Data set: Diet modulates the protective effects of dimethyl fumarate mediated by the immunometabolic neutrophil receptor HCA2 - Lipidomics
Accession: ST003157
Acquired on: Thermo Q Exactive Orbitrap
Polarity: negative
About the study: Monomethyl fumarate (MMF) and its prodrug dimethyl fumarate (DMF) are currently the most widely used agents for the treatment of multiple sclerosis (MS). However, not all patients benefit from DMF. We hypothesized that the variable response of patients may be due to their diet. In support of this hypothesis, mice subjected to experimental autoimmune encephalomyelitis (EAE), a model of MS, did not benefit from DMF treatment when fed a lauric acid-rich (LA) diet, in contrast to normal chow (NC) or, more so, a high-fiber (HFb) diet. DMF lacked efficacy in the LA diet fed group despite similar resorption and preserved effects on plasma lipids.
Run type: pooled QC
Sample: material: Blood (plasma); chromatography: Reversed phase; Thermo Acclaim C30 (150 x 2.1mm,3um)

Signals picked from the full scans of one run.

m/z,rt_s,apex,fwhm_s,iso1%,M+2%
730.548,485,1.2e5,8,-,-
1683.062,485,1.0e5,15,-,-
1887.021,485,7.8e4,19,104,-
891.479,485,6.1e4,10,-,-
1027.452,485,5.9e4,11,-,-
762.574,488,2.5e5,10,-,-
1309.433,488,9.1e4,10,-,-
782.499,488,8.9e4,11,-,-
1574.426,488,3.4e4,9,-,-
1496.408,488,3.2e4,9,-,-
1610.817,490,9.9e4,10,64,-
736.494,490,6.4e4,7,-,-
838.562,492,3.7e5,19,53,-
1542.831,492,1.9e5,12,77,40
1199.474,492,9.7e4,12,58,-
1132.494,492,8.4e4,7,-,-
906.550,492,6.7e4,14,44,-
918.500,492,3.9e4,12,-,-
452.923,492,3.3e4,12,-,-
888.503,493,2.5e5,12,50,15
995.513,493,2.2e5,12,63,-
956.489,493,1.5e5,10,41,-
1024.475,493,1.2e5,10,55,-
1064.505,493,9.5e4,12,34,-
808.514,493,9.2e4,10,40,-
909.553,493,8.6e4,10,58,-
656.886,493,7.1e4,19,-,-
1267.459,493,6.5e4,12,-,-
804.520,493,5.2e4,14,-,-
917.495,493,4.1e4,7,-,-
1335.445,493,4.0e4,7,-,-
778.543,493,3.7e4,7,-,-
1222.486,493,3.7e4,12,-,-
1042.526,493,3.4e4,7,-,-
578.870,493,3.4e4,12,-,-
1122.710,493,3.3e4,10,-,-
784.551,495,1.3e5,14,61,-
1412.436,495,5.5e4,8,-,-
602.914,495,5.5e4,14,-,-
724.875,495,4.6e4,14,-,-
